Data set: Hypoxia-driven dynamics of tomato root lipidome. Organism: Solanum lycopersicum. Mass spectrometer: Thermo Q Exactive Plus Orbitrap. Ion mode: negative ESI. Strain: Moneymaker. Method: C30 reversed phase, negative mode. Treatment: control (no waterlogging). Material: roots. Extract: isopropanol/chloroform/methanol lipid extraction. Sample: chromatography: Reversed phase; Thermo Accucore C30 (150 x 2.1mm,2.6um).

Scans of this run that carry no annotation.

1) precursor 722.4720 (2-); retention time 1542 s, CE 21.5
strong (>30%): 279.233
medium (5-30%): 152.995 277.217 280.237 413.210 415.226 722.471 1165.710 1166.708
weak (<5%): 416.229 591.361 591.856

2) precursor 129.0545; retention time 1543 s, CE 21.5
strong (>30%): 85.028 99.924 129.055

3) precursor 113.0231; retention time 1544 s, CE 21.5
strong (>30%): 68.994

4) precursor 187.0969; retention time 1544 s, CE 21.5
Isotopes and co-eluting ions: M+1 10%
strong (>30%): 125.096 143.898 158.892 159.893 187.097
medium (5-30%): 99.924 142.897
weak (<5%): 115.919 116.927 125.060 143.070 143.081 176.992

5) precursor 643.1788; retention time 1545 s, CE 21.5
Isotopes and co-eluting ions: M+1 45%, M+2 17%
strong (>30%): 115.919 158.974
medium (5-30%): 71.058 71.062 71.065 100.933 102.851 113.965
weak (<5%): 167.962 310.326 314.232 431.158 447.783 524.943 535.786 614.535

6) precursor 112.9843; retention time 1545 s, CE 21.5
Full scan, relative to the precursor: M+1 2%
strong (>30%): 68.994
medium (5-30%): 112.984

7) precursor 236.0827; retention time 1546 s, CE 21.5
strong (>30%): 103.919 176.024 178.040 236.083
medium (5-30%): 87.924 91.930 104.926 107.924 133.977 135.993 145.929 146.937 161.893 162.892 174.009 190.928 203.941 204.940

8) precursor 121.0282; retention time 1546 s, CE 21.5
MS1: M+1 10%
strong (>30%): 121.028
medium (5-30%): 94.028

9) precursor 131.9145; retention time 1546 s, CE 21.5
strong (>30%): 115.919
medium (5-30%): 99.924 100.932

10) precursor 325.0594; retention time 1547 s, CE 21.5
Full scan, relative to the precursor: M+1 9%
strong (>30%): 162.025 325.059
medium (5-30%): 163.033 175.865
weak (<5%): 149.097 159.823

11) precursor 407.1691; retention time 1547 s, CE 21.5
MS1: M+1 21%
strong (>30%): 112.984
medium (5-30%): 68.994
weak (<5%): 134.944 168.856

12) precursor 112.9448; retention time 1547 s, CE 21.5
strong (>30%): 68.994
